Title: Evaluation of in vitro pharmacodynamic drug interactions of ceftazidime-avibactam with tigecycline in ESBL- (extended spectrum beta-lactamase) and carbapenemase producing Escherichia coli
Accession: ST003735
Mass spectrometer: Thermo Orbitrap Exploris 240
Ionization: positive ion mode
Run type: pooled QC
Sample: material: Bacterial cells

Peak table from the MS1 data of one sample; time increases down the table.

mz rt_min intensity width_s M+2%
267.1085 9.76 1.4e6 7 30
206.1021 9.76 1.3e6 7 -
259.1420 9.76 9.6e5 7 -
203.1137 9.77 1.8e6 7 -
241.1181 9.77 1.2e6 7 -
430.1928 9.77 7.9e5 8 -
342.1657 9.77 6.5e5 36 -
560.3028 9.77 5.4e5 5 -
155.0925 9.77 5.4e5 7 -
287.1711 9.79 4.1e6 11 -
150.0581 9.79 3.9e6 8 -
328.1976 9.79 2.0e6 7 -
331.1722 9.79 1.6e6 7 -
301.1503 9.79 8.6e5 8 -
192.0865 9.79 7.0e5 11 -
683.3346 9.79 6.3e5 7 -
357.1879 9.80 2.4e6 7 -
311.1346 9.80 8.3e5 8 -
630.3083 9.80 6.4e5 7 -
404.1926 9.80 5.3e5 11 -
120.0654 9.82 4.4e6 67 -
288.2027 9.82 4.2e6 8 -
427.1820 9.82 1.0e6 11 -
269.1508 9.82 9.9e5 11 -
243.1450 9.82 6.9e5 16 -
70.0650 9.84 5.0e6 13 -
511.2504 9.84 3.9e6 31 -
246.1447 9.84 2.8e6 10 -
203.1025 9.84 2.3e6 9 -
298.1870 9.84 2.1e6 13 -
303.1660 9.84 1.7e6 8 -
626.3130 9.84 1.4e6 14 -
536.3185 9.84 1.4e6 8 -
386.2530 9.84 9.0e5 7 -
274.1395 9.84 8.6e5 10 -
617.3608 9.84 8.2e5 9 -
466.2045 9.84 5.6e5 8 -
304.1500 9.85 1.3e6 7 -
598.3187 9.87 1.0e6 11 -
129.0657 9.87 6.6e5 8 -
265.0851 9.88 3.5e6 7 5
465.2009 9.88 2.5e6 9 -
334.1606 9.88 2.3e6 9 -
616.2928 9.88 1.7e6 8 -
275.1235 9.88 8.6e5 10 -
201.1232 9.88 6.6e5 12 -
473.1873 9.90 6.0e5 14 -
410.1917 9.90 5.3e5 9 -
118.0861 9.91 5.3e6 7 -
104.0705 9.91 4.8e6 16 -
274.1758 9.91 1.1e6 20 -
287.1346 9.91 5.8e5 11 -
376.1711 9.93 2.9e6 9 -
120.0806 9.93 1.8e6 77 -
370.1582 9.93 1.0e6 10 -
161.0919 9.94 3.1e6 8 -
468.2083 9.94 1.8e6 6 -
287.1479 9.94 1.5e6 7 -
437.2503 9.94 1.2e6 8 -
274.1870 9.94 6.3e5 11 -
90.0548 9.96 4.1e6 8 -
186.1235 9.96 4.0e6 10 -
390.1867 9.96 3.3e6 8 -
408.1761 9.96 1.9e6 7 -
483.2556 9.96 1.9e6 8 -
269.1728 9.97 5.9e5 8 -
488.3073 9.99 7.1e5 10 -
423.2598 10.01 5.6e6 13 -
258.1098 10.02 6.4e6 7 -
170.0922 10.02 1.6e6 11 -
269.1104 10.04 2.7e6 8 -
284.1713 10.04 1.6e6 9 -
533.2324 10.04 5.4e5 22 -
446.2968 10.05 2.6e6 10 -
258.1560 10.05 6.7e5 8 -
493.2499 10.07 4.1e6 6 4
148.0603 10.07 3.0e6 7 -
248.1258 10.07 1.2e6 8 -
72.0794 10.07 1.1e6 9 -
582.2873 10.07 8.9e5 15 -
229.1181 10.07 8.1e5 9 -
334.1605 10.08 3.3e6 8 -
580.2814 10.08 1.0e6 6 -
232.1735 10.08 6.2e5 139 -
537.2185 10.08 5.7e5 6 -
473.2238 10.08 5.2e5 8 -
269.1131 10.10 3.3e6 7 -
475.2393 10.10 2.3e6 18 -
291.0972 10.11 2.7e6 8 -
190.1184 10.11 2.1e6 7 -
244.1654 10.11 5.3e5 11 -
150.0581 10.13 4.0e6 39 -
60.0442 10.13 2.3e6 4 -
133.0606 10.14 3.8e6 6 -
175.1075 10.14 1.1e6 11 -
304.1499 10.14 8.2e5 8 -
256.1421 10.14 7.2e5 8 -
87.0551 10.14 6.0e5 6 -
751.3718 10.16 1.6e6 7 9
414.2091 10.16 1.4e6 6 -
458.2967 10.16 7.6e5 8 -
388.1347 10.16 6.1e5 9 -
624.2974 10.16 5.4e5 13 -
515.2564 10.16 5.3e5 7 -
398.1686 10.16 5.3e5 7 -
270.1575 10.17 2.5e6 6 -
179.1283 10.17 1.6e6 9 -
74.0599 10.17 1.3e6 11 -
569.2755 10.17 9.1e5 16 -
358.2464 10.17 7.7e5 7 -
90.0548 10.19 3.7e6 5 -
587.2597 10.19 2.8e6 7 7
269.1505 10.19 1.6e6 11 -
410.1552 10.19 5.9e5 6 -
60.0443 10.21 5.0e6 6 -
88.0391 10.21 2.7e6 8 -
156.0766 10.21 2.6e6 16 -
191.1024 10.21 2.3e6 9 -
110.0568 10.21 6.8e5 7 -
83.0602 10.21 6.7e5 7 -
112.0868 10.21 6.6e5 22 -
110.0712 10.21 6.0e5 6 -
357.2342 10.21 5.5e5 9 -
270.1809 10.22 3.0e6 12 -
457.2400 10.22 2.0e6 9 -
345.2493 10.22 2.0e6 8 -
568.2718 10.24 3.5e6 16 -
525.3389 10.24 2.9e6 23 -
561.7979 10.24 1.1e6 11 -
354.2132 10.24 7.6e5 8 -
513.3136 10.24 5.8e5 8 -
346.0543 10.25 1.1e6 6 -
269.1472 10.25 6.2e5 16 -
86.0963 10.27 5.6e6 5 -
390.1868 10.27 2.2e6 7 -
269.1679 10.28 2.0e6 12 -
291.1424 10.28 1.6e6 15 -
513.2661 10.28 5.5e5 5 -
272.1350 10.30 3.5e6 7 -
251.1500 10.30 3.2e6 41 -
269.1728 10.30 7.6e5 16 -
110.0712 10.30 7.3e5 8 -
484.2033 10.30 5.7e5 8 -
269.1013 10.30 5.4e5 13 -
269.1517 10.31 2.0e6 10 -
412.1839 10.31 7.9e5 11 -
331.1608 10.31 7.9e5 9 -
271.1646 10.31 7.9e5 17 -
537.2660 10.31 7.0e5 8 -
67.2906 10.31 5.5e5 14 -
61.2786 10.31 5.3e5 6 -
228.4176 10.31 5.2e5 15 -
270.1577 10.33 3.3e6 10 -
516.3134 10.33 1.8e6 8 -
555.2289 10.33 1.0e6 6 -
329.1817 10.33 6.1e5 17 -
70.0650 10.34 5.3e6 31 -
104.0705 10.34 3.7e6 10 -
502.2502 10.34 2.8e6 6 -
70.0638 10.34 1.4e6 8 -
267.0949 10.34 1.2e6 10 -
515.2818 10.34 1.1e6 7 -
76.0392 10.34 9.2e5 29 -
403.2185 10.34 7.0e5 12 -
343.1721 10.34 5.8e5 9 -
578.2660 10.36 2.0e6 6 -
489.2187 10.36 1.9e6 6 -
246.1102 10.36 1.6e6 8 -
591.2974 10.36 8.3e5 7 -
148.0603 10.36 6.8e5 6 -
755.3554 10.37 1.1e6 9 -
536.3073 10.37 9.1e5 8 -
356.1426 10.37 6.8e5 9 -
233.9558 10.37 5.8e5 6 -
460.3125 10.39 6.4e6 9 5
420.1851 10.39 6.7e5 10 -
237.9630 10.39 5.7e5 6 -
475.2395 10.40 1.6e6 7 -
604.2816 10.40 8.7e5 12 -
199.0825 10.40 6.1e5 5 -
256.1654 10.42 2.6e6 7 -
318.1656 10.42 9.6e5 6 -
428.2865 10.42 8.7e5 23 -
409.2554 10.42 6.1e5 8 -
411.2349 10.42 5.6e5 9 -
276.1075 10.44 2.4e6 6 -
323.1842 10.44 1.6e6 7 -
361.1714 10.44 6.0e5 7 -
474.2190 10.44 5.6e5 7 -
365.2180 10.44 5.2e5 8 -
118.0861 10.45 5.4e6 14 -
72.0806 10.45 3.9e6 7 -
191.1025 10.45 9.9e5 6 -
428.2103 10.45 5.7e5 9 -
244.1290 10.47 3.6e6 6 -
227.6548 10.47 1.3e6 11 -
258.1559 10.47 9.4e5 7 -
517.2864 10.47 6.3e5 6 -
168.0766 10.48 4.0e6 7 -
586.2824 10.48 3.2e6 9 -
372.1876 10.48 1.1e6 8 -
460.2333 10.48 7.6e5 8 -
430.1930 10.48 5.9e5 11 -
72.0806 10.50 4.0e6 8 -
104.0705 10.50 3.6e6 9 -
384.1875 10.50 3.0e6 23 -
227.1025 10.50 2.4e6 17 -
229.1293 10.50 1.9e6 8 -
231.0974 10.50 1.4e6 6 -
485.2348 10.50 6.8e5 17 -
467.2608 10.51 1.4e6 8 -
244.1654 10.51 8.0e5 8 -
387.1983 10.51 6.0e5 6 -
230.1497 10.53 9.3e5 8 -
86.0963 10.54 6.1e6 11 -
90.0548 10.54 3.7e6 23 -
311.1235 10.54 2.0e6 7 -
237.0902 10.54 2.0e6 20 -
293.1129 10.54 1.6e6 6 -
275.1348 10.54 1.3e6 6 -
74.0599 10.54 1.2e6 27 -
147.0762 10.56 2.9e6 13 -
581.8135 10.56 9.4e5 12 -
230.1134 10.56 9.2e5 6 -
520.2762 10.56 9.1e5 16 -
203.1025 10.56 7.8e5 9 -
346.1606 10.56 6.6e5 7 -
511.3233 10.56 6.4e5 12 -
221.1130 10.57 4.5e6 8 -
556.2719 10.57 9.1e5 12 -
359.2650 10.59 7.6e5 14 -
458.2969 10.59 7.1e5 10 -
582.3149 10.61 6.4e5 12 -
414.1979 10.62 1.0e6 10 -
562.2709 10.62 9.2e5 7 -
358.1718 10.64 5.7e5 8 -
104.0705 10.65 4.1e6 7 -
345.2240 10.65 1.8e6 10 7
542.2558 10.65 5.3e5 10 -
612.2979 10.67 8.9e5 13 -
322.1736 10.68 6.1e5 6 -
118.0861 10.70 5.0e6 11 -
120.0806 10.70 1.7e6 4 -
70.0638 10.70 1.3e6 13 -
310.1844 10.70 7.2e5 14 -
609.3819 10.70 6.1e5 7 -
289.2000 10.71 5.0e6 22 -
70.0650 10.71 4.8e6 27 -
104.0705 10.71 3.1e6 27 -
132.0653 10.71 1.5e6 82 -
323.1841 10.73 1.4e6 10 -
575.3979 10.73 1.2e6 9 -
72.0512 10.73 5.9e5 12 -
269.1606 10.74 6.3e6 4 -
245.1131 10.74 3.8e6 4 -
288.1919 10.74 2.4e6 13 -
288.2163 10.74 9.8e5 21 -
258.1448 10.74 9.8e5 6 -
362.1555 10.74 9.0e5 7 -
272.1351 10.74 8.2e5 6 -
247.1286 10.74 6.7e5 7 -
166.0861 10.76 5.9e6 156 -
86.0963 10.76 5.7e6 14 -
176.1028 10.76 4.5e6 7 -
159.0763 10.76 4.3e6 7 -
288.2108 10.76 2.0e6 21 -
189.0868 10.76 1.5e6 7 -
203.1501 10.77 2.3e6 11 -
122.0834 10.77 8.2e5 12 -
84.0806 10.77 5.8e5 9 -
603.3338 10.81 3.1e6 7 7
175.1187 10.81 6.1e5 20 -
72.0806 10.82 3.2e6 15 -
467.2608 10.82 8.9e5 8 -
260.2040 10.82 7.8e5 7 -
274.1872 10.84 5.0e6 9 -
428.2612 10.84 1.9e6 6 -
372.2367 10.84 9.4e5 7 -
186.6221 10.84 6.0e5 7 -
330.1768 10.85 1.8e6 6 -
120.0806 10.85 1.5e6 17 -
389.1188 10.85 6.2e5 4 -
403.2296 10.87 1.2e6 6 -
359.2398 10.87 6.5e5 7 -
744.3508 10.87 6.4e5 7 -
457.2400 10.88 4.6e6 6 -
346.1830 10.88 1.7e6 5 -
245.1130 10.90 3.7e6 4 -
290.2094 10.90 1.1e6 6 -
398.2031 10.90 7.8e5 6 -
267.1007 10.91 4.3e6 9 5
343.1720 10.91 2.1e6 6 -
148.0663 10.91 1.3e6 4 -
414.1978 10.91 9.4e5 13 -
148.0533 10.91 5.9e5 8 -
218.1246 10.93 3.6e6 7 -
495.0778 10.93 1.1e6 6 -
297.1077 10.93 9.5e5 6 -
153.0770 10.94 1.4e6 7 -
556.3192 10.94 1.1e6 9 -
131.0337 10.96 1.4e6 8 -
476.2820 10.96 1.3e6 8 -
85.0283 10.96 9.6e5 7 -
451.2658 10.96 6.8e5 7 -
295.1780 10.96 6.8e5 13 -
301.1502 10.96 5.2e5 6 -
148.0843 10.98 8.7e5 5 -
148.0645 10.99 3.4e6 4 -
129.1021 10.99 2.0e6 7 -
299.0999 10.99 1.2e6 18 -
148.0660 10.99 8.2e5 8 -
243.1701 11.01 5.8e6 6 -
261.1937 11.01 3.4e6 6 -
519.3857 11.01 1.4e6 4 -
244.1289 11.01 1.0e6 6 -
65.0496 11.01 7.7e5 6 -
282.1786 11.01 7.7e5 6 -
277.1544 11.01 5.9e5 6 -
502.2976 11.02 8.1e5 11 -
177.0868 11.04 2.0e6 6 -
260.2074 11.04 1.4e6 7 -
361.7006 11.04 1.0e6 7 -
456.2084 11.04 9.5e5 17 -
528.3133 11.05 6.2e6 6 3
376.1711 11.05 1.7e6 7 -
488.3073 11.05 1.7e6 8 -
514.2976 11.05 1.0e6 8 -
246.1811 11.05 9.1e5 6 -
584.2665 11.05 7.5e5 10 -
748.3721 11.05 6.4e5 7 -
546.2402 11.05 5.7e5 7 -
499.2981 11.07 4.2e6 7 -
72.0806 11.07 3.5e6 9 -
343.2337 11.07 2.2e6 30 -
415.1933 11.07 1.5e6 6 -
442.2292 11.07 7.3e5 8 -
472.2873 11.07 5.2e5 7 -
409.2442 11.08 6.1e6 7 2
260.1603 11.08 1.8e6 8 -
610.2819 11.08 1.4e6 29 -
440.2375 11.08 1.1e6 7 -
737.3561 11.08 1.0e6 6 -
568.2717 11.08 7.9e5 17 -
201.0868 11.08 7.0e5 7 -
331.2336 11.10 4.3e6 7 -
458.2969 11.10 2.5e6 6 -
362.1554 11.10 1.2e6 6 -
485.3077 11.10 9.2e5 8 -
612.3451 11.10 8.7e5 8 -
388.1711 11.10 5.3e5 7 -
357.2241 11.10 5.2e5 7 -
302.1707 11.11 3.7e6 9 -
203.1388 11.11 9.0e5 15 -
189.0868 11.11 7.0e5 6 -
319.1397 11.13 5.1e6 11 -
354.1148 11.13 1.9e6 8 9
446.2427 11.13 1.6e6 10 12
324.1185 11.13 8.6e5 7 -
368.1480 11.13 5.4e5 9 -
566.7736 11.13 5.2e5 18 -
446.7350 11.15 3.0e6 11 -
618.3235 11.15 2.6e6 12 10
343.1609 11.15 1.8e6 17 -
499.2505 11.15 1.3e6 8 -
543.2401 11.15 9.6e5 10 -
423.2599 11.15 5.2e5 8 -
412.1711 11.16 4.6e6 6 -
104.0705 11.16 2.9e6 15 -
231.0973 11.16 5.8e5 14 -
86.0963 11.18 6.2e6 54 -
70.0650 11.18 4.4e6 6 -
90.0548 11.18 3.4e6 11 -
190.1184 11.18 2.6e6 6 -
390.2114 11.18 1.8e6 11 -
389.2391 11.18 1.4e6 7 -
354.1768 11.18 9.0e5 6 -
201.9837 11.18 7.1e5 6 -
173.0919 11.18 6.7e5 7 -
282.1787 11.19 6.1e5 7 -
779.4141 11.19 5.6e5 9 -
603.3338 11.21 1.8e6 16 8
242.1861 11.21 1.8e6 11 -
150.0581 11.22 3.5e6 41 -
260.1881 11.22 7.3e5 9 -
260.1891 11.22 6.3e5 10 -
375.2235 11.24 3.4e6 7 -
274.2123 11.24 2.2e6 8 -
575.3978 11.24 6.2e5 5 -
90.0548 11.25 3.2e6 4 -
289.2000 11.25 3.1e6 8 5
625.2933 11.25 6.3e5 12 -
376.1711 11.27 3.3e6 7 -
369.2493 11.27 5.6e5 20 -
201.0868 11.28 3.9e6 6 -
387.1872 11.28 1.6e6 11 -
225.1232 11.28 8.0e5 12 -
690.4020 11.28 7.2e5 8 -
625.3406 11.30 6.0e6 8 8
313.1742 11.30 2.9e6 8 -
317.2180 11.30 2.0e6 8 -
